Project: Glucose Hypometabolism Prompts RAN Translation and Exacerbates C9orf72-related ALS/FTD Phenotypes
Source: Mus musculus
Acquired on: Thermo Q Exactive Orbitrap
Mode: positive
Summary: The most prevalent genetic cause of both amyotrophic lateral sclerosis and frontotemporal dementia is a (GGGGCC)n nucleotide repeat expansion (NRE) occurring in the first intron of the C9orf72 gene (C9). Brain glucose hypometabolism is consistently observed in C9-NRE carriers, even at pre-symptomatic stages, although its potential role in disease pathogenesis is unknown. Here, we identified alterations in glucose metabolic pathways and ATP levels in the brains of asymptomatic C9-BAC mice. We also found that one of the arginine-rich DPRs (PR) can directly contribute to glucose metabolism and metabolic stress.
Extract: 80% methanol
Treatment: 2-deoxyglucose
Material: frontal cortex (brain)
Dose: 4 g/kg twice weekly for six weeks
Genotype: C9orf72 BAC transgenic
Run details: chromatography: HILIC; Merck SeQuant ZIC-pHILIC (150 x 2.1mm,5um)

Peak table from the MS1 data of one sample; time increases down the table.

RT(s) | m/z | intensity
602 | 207.123 | 1.6e5
602 | 279.118 | 1.4e5
602 | 361.171 | 1.1e5
602 | 115.094 | 9.3e4
602 | 112.023 | 9.3e4
602 | 204.097 | 8.6e4
602 | 119.089 | 8.4e4
602 | 193.081 | 8.3e4
602 | 140.010 | 7.7e4
602 | 170.096 | 7.2e4
602 | 128.045 | 6.4e4
602 | 168.065 | 6.1e4
602 | 117.066 | 5.6e4
602 | 172.169 | 5.4e4
602 | 245.073 | 4.7e4
604 | 269.039 | 2.6e5
604 | 148.096 | 2.1e5
604 | 234.076 | 1.4e5
604 | 322.105 | 1.3e5
604 | 162.075 | 1.1e5
604 | 175.107 | 1.1e5
604 | 173.020 | 8.0e4
604 | 291.020 | 7.9e4
604 | 205.104 | 7.7e4
604 | 268.103 | 6.8e4
604 | 199.038 | 6.7e4
604 | 194.102 | 6.1e4
604 | 179.063 | 5.9e4
604 | 222.004 | 5.8e4
604 | 204.122 | 5.3e4
604 | 127.050 | 5.1e4
604 | 112.112 | 4.9e4
604 | 106.086 | 4.9e4
604 | 156.138 | 4.8e4
604 | 290.268 | 4.2e4
605 | 95.060 | 5.5e5
605 | 233.914 | 4.0e5
605 | 124.086 | 4.0e5
605 | 184.096 | 3.3e5
605 | 191.040 | 2.9e5
605 | 157.073 | 2.7e5
605 | 195.122 | 1.4e5
605 | 163.053 | 1.3e5
605 | 131.117 | 1.1e5
605 | 144.065 | 1.0e5
605 | 176.091 | 1.0e5
605 | 207.158 | 8.3e4
605 | 103.086 | 7.9e4
605 | 174.127 | 7.5e4
605 | 136.075 | 7.4e4
605 | 128.081 | 7.0e4
605 | 172.115 | 6.9e4
605 | 155.081 | 6.1e4
605 | 272.016 | 6.0e4
605 | 239.138 | 6.0e4
605 | 139.050 | 5.9e4
605 | 165.113 | 5.7e4
605 | 186.184 | 5.0e4
605 | 246.155 | 4.7e4
605 | 759.219 | 4.5e4
605 | 210.169 | 4.3e4
606 | 112.087 | 5.3e5
606 | 235.912 | 3.8e5
606 | 365.104 | 3.0e5
606 | 111.055 | 3.0e5
606 | 278.124 | 2.3e5
606 | 360.148 | 1.4e5
606 | 246.180 | 1.3e5
606 | 140.106 | 1.1e5
606 | 237.910 | 1.1e5
606 | 186.123 | 9.8e4
606 | 110.060 | 9.1e4
606 | 113.070 | 8.8e4
606 | 97.076 | 5.9e4
606 | 153.065 | 4.9e4
607 | 185.032 | 4.2e5
607 | 434.223 | 2.2e5
607 | 245.106 | 2.2e5
607 | 315.126 | 2.0e5
607 | 151.047 | 1.8e5
607 | 168.122 | 1.6e5
607 | 504.190 | 1.3e5
607 | 166.097 | 1.0e5
607 | 122.063 | 9.3e4
607 | 259.092 | 9.3e4
607 | 389.344 | 9.1e4
607 | 278.145 | 8.8e4
607 | 251.184 | 8.0e4
607 | 359.202 | 7.7e4
607 | 317.192 | 7.6e4
607 | 393.125 | 7.2e4
607 | 136.112 | 5.8e4
608 | 126.055 | 3.8e5
608 | 132.056 | 3.8e5
608 | 190.118 | 3.3e5
608 | 272.170 | 3.2e5
608 | 367.148 | 3.1e5
608 | 105.067 | 3.1e5
608 | 322.153 | 1.8e5
608 | 194.084 | 1.5e5
608 | 209.016 | 1.3e5
608 | 860.388 | 1.2e5
608 | 372.317 | 1.1e5
608 | 391.283 | 1.1e5
608 | 331.091 | 1.1e5
608 | 302.145 | 9.2e4
608 | 275.134 | 8.9e4
608 | 181.162 | 8.8e4
608 | 241.226 | 8.4e4
610 | 207.018 | 3.7e5
610 | 358.163 | 2.4e5
610 | 213.141 | 2.1e5
610 | 267.076 | 1.9e5
610 | 565.154 | 1.2e5
611 | 149.076 | 2.1e5
611 | 349.116 | 1.8e5
611 | 173.091 | 1.2e5
611 | 202.122 | 1.2e5
612 | 102.127 | 2.9e5
612 | 171.094 | 2.7e5
612 | 205.129 | 1.4e5
612 | 456.105 | 1.2e5
613 | 130.057 | 4.5e5
613 | 126.014 | 3.7e5
613 | 130.059 | 2.5e5
613 | 122.096 | 2.4e5
613 | 215.157 | 2.0e5
613 | 260.134 | 1.7e5
614 | 80.049 | 3.0e5
614 | 82.065 | 2.2e5
614 | 108.080 | 2.1e5
614 | 814.255 | 1.9e5
614 | 226.049 | 9.2e4
614 | 75.031 | 7.8e4
616 | 102.055 | 6.1e5
616 | 145.097 | 3.8e5
616 | 418.158 | 3.7e5
616 | 689.241 | 2.1e5
616 | 419.086 | 2.1e5
616 | 104.042 | 7.8e4
616 | 104.093 | 6.5e4
616 | 74.023 | 5.9e4
617 | 108.011 | 6.1e5
617 | 168.047 | 2.4e5
617 | 918.214 | 2.2e5
617 | 544.100 | 2.1e5
617 | 294.072 | 7.2e4
618 | 897.161 | 4.6e5
618 | 625.181 | 4.0e5
618 | 126.031 | 2.7e5
618 | 158.096 | 2.1e5
618 | 130.038 | 1.6e5
618 | 215.069 | 8.7e4
618 | 85.052 | 7.9e4
619 | 172.073 | 2.6e5
619 | 354.098 | 2.5e5
619 | 729.139 | 2.3e5
619 | 750.194 | 2.0e5
619 | 250.139 | 1.8e5
619 | 375.153 | 1.6e5
619 | 854.154 | 7.6e4
619 | 130.010 | 6.6e4
620 | 626.078 | 6.1e5
620 | 393.076 | 5.2e5
620 | 518.091 | 4.7e5
620 | 252.033 | 1.7e5
620 | 628.074 | 7.7e4
620 | 144.048 | 7.4e4
621 | 176.091 | 2.9e5
621 | 503.060 | 2.4e5
621 | 398.031 | 2.1e5
621 | 523.045 | 1.7e5
621 | 149.076 | 1.7e5
621 | 112.039 | 1.7e5
621 | 149.037 | 1.3e5
621 | 149.070 | 1.2e5
621 | 290.133 | 7.0e4
623 | 189.030 | 1.4e5
623 | 104.058 | 1.3e5
623 | 80.964 | 1.3e5
623 | 310.037 | 1.1e5
623 | 211.074 | 6.1e4
623 | 384.087 | 6.0e4
624 | 129.021 | 2.6e5
624 | 456.181 | 2.1e5
624 | 247.096 | 1.8e5
624 | 166.086 | 1.6e5
624 | 276.165 | 1.3e5
624 | 147.039 | 1.2e5
624 | 435.125 | 1.2e5
624 | 184.096 | 1.1e5
624 | 348.069 | 9.7e4
625 | 207.018 | 5.4e5
625 | 246.021 | 1.7e5
625 | 810.128 | 1.5e5
625 | 164.128 | 8.8e4
625 | 326.029 | 4.9e4
626 | 209.016 | 2.1e5
626 | 413.175 | 1.6e5
626 | 141.065 | 1.3e5
626 | 90.091 | 1.3e5
626 | 167.081 | 8.7e4
626 | 268.084 | 7.4e4
627 | 132.081 | 2.0e5
627 | 332.094 | 1.6e5
627 | 773.074 | 1.4e5
627 | 185.164 | 1.3e5
627 | 155.081 | 9.6e4
627 | 127.061 | 9.0e4
628 | 574.092 | 3.7e5
628 | 201.015 | 3.3e5
628 | 168.043 | 2.2e5
628 | 189.097 | 1.5e5
628 | 99.055 | 1.5e5
628 | 189.086 | 1.0e5
628 | 130.060 | 9.3e4
628 | 250.024 | 7.9e4
628 | 174.127 | 7.8e4
628 | 172.169 | 7.4e4
628 | 153.065 | 7.4e4
630 | 304.149 | 2.5e5
630 | 389.238 | 1.1e5
630 | 151.086 | 1.0e5
630 | 147.102 | 8.7e4
630 | 139.050 | 7.8e4
630 | 333.187 | 6.9e4
630 | 210.169 | 5.8e4
630 | 180.101 | 5.4e4
631 | 265.084 | 3.6e5
631 | 223.091 | 2.2e5
631 | 504.190 | 2.0e5
631 | 201.053 | 1.7e5
631 | 116.034 | 1.3e5
631 | 258.074 | 1.1e5
631 | 219.108 | 7.9e4
631 | 217.129 | 6.8e4
631 | 97.039 | 6.3e4
631 | 278.124 | 6.2e4
631 | 170.061 | 5.7e4
632 | 165.050 | 8.9e4
632 | 326.154 | 7.8e4
632 | 119.058 | 7.7e4
632 | 329.192 | 7.7e4
632 | 182.047 | 6.1e4
632 | 147.050 | 6.0e4
632 | 156.101 | 5.8e4
632 | 151.047 | 5.7e4
632 | 157.096 | 5.0e4
632 | 134.058 | 4.2e4
633 | 132.082 | 2.7e5
633 | 105.067 | 2.5e5
633 | 162.112 | 2.0e5
633 | 241.048 | 1.7e5
633 | 134.081 | 1.3e5
633 | 205.104 | 1.2e5
633 | 152.070 | 1.1e5
633 | 204.133 | 1.1e5
633 | 124.075 | 8.4e4
633 | 102.066 | 6.9e4
633 | 329.148 | 6.4e4
633 | 264.129 | 5.3e4
633 | 266.185 | 4.9e4
633 | 358.196 | 4.5e4
634 | 315.157 | 6.1e5
634 | 228.110 | 5.5e5
634 | 222.054 | 4.9e5
634 | 235.912 | 4.7e5
634 | 233.914 | 4.7e5
634 | 117.065 | 4.3e5
634 | 181.108 | 3.6e5
634 | 438.200 | 2.4e5
634 | 161.128 | 1.9e5
634 | 291.154 | 1.7e5
634 | 236.123 | 1.3e5
634 | 87.055 | 1.2e5
634 | 185.032 | 1.2e5
634 | 237.910 | 1.1e5
634 | 132.083 | 9.3e4
634 | 200.022 | 8.3e4
634 | 266.159 | 7.2e4
634 | 180.076 | 6.1e4
634 | 139.017 | 4.7e4
636 | 249.095 | 3.8e5
636 | 272.170 | 2.4e5
636 | 245.073 | 2.2e5
636 | 198.087 | 1.9e5
636 | 209.103 | 1.5e5
636 | 164.081 | 1.2e5
636 | 126.127 | 1.1e5
636 | 185.103 | 1.1e5
636 | 140.001 | 8.5e4
636 | 157.060 | 7.6e4
636 | 155.042 | 6.3e4
636 | 758.217 | 6.2e4
636 | 255.133 | 6.1e4
636 | 199.038 | 5.9e4
636 | 216.086 | 5.8e4
636 | 84.081 | 5.6e4
636 | 206.077 | 5.5e4
636 | 180.044 | 4.3e4
637 | 132.071 | 2.1e5
637 | 156.069 | 1.1e5
637 | 168.076 | 8.5e4
637 | 158.165 | 6.4e4
637 | 152.081 | 6.3e4
637 | 442.167 | 5.8e4
637 | 170.080 | 5.0e4
637 | 211.096 | 4.7e4
637 | 358.133 | 4.5e4
638 | 175.107 | 1.8e5
638 | 206.113 | 1.6e5
638 | 312.176 | 1.4e5
638 | 257.123 | 1.0e5
638 | 320.036 | 9.7e4
638 | 332.560 | 9.2e4
638 | 427.149 | 8.0e4
638 | 173.020 | 7.5e4
638 | 173.091 | 7.3e4
638 | 265.069 | 7.1e4
638 | 122.071 | 6.5e4
638 | 220.081 | 6.4e4
638 | 305.180 | 6.0e4
638 | 146.165 | 5.8e4
638 | 112.075 | 5.6e4
638 | 223.058 | 5.1e4
638 | 255.163 | 5.1e4
638 | 136.086 | 4.8e4
638 | 341.077 | 4.7e4
638 | 369.198 | 4.6e4
638 | 224.112 | 4.4e4
638 | 367.163 | 4.0e4
638 | 255.094 | 3.5e4
639 | 198.052 | 5.4e5
639 | 146.081 | 1.3e5
639 | 323.144 | 1.0e5
639 | 371.227 | 9.0e4
639 | 248.112 | 7.0e4
639 | 139.086 | 6.9e4
639 | 294.039 | 6.5e4
639 | 341.192 | 5.7e4
639 | 150.054 | 5.1e4
639 | 578.113 | 4.7e4
639 | 161.070 | 4.6e4
639 | 217.060 | 4.3e4
641 | 218.149 | 5.5e5
641 | 434.223 | 3.6e5
641 | 431.117 | 3.5e5
641 | 88.075 | 2.1e5
641 | 122.081 | 1.4e5
641 | 362.131 | 1.1e5
641 | 172.115 | 8.4e4
641 | 301.186 | 7.8e4
641 | 453.099 | 7.8e4
641 | 254.018 | 7.3e4
641 | 129.102 | 6.2e4
641 | 145.133 | 5.2e4
641 | 169.097 | 5.2e4
641 | 109.076 | 4.0e4
642 | 112.087 | 4.6e5
642 | 103.086 | 1.5e5
642 | 155.053 | 1.4e5
642 | 289.034 | 1.3e5
642 | 298.095 | 1.0e5
642 | 138.054 | 9.2e4
642 | 260.026 | 9.1e4
642 | 288.118 | 8.9e4
642 | 195.002 | 8.7e4
642 | 205.060 | 8.3e4
642 | 182.031 | 7.7e4
642 | 168.065 | 6.5e4
642 | 207.076 | 6.3e4
642 | 212.149 | 5.8e4
642 | 187.107 | 5.1e4
642 | 132.085 | 4.8e4
643 | 250.092 | 1.9e5
643 | 140.106 | 1.5e5
643 | 231.064 | 1.4e5
643 | 259.024 | 1.1e5
643 | 186.123 | 9.6e4
643 | 169.985 | 6.8e4
643 | 244.165 | 6.3e4
643 | 291.032 | 6.1e4
643 | 155.117 | 5.7e4
643 | 192.065 | 5.5e4
643 | 165.113 | 5.3e4
643 | 228.231 | 4.4e4
644 | 473.118 | 1.3e5
644 | 305.048 | 1.2e5
644 | 246.144 | 1.1e5
644 | 318.176 | 8.2e4
644 | 435.226 | 7.2e4
644 | 191.040 | 7.0e4
644 | 156.065 | 6.3e4
644 | 365.104 | 6.0e4
644 | 536.163 | 6.0e4
644 | 248.134 | 5.9e4
644 | 186.185 | 5.5e4
644 | 138.066 | 5.3e4
644 | 456.183 | 5.1e4
644 | 144.101 | 4.5e4
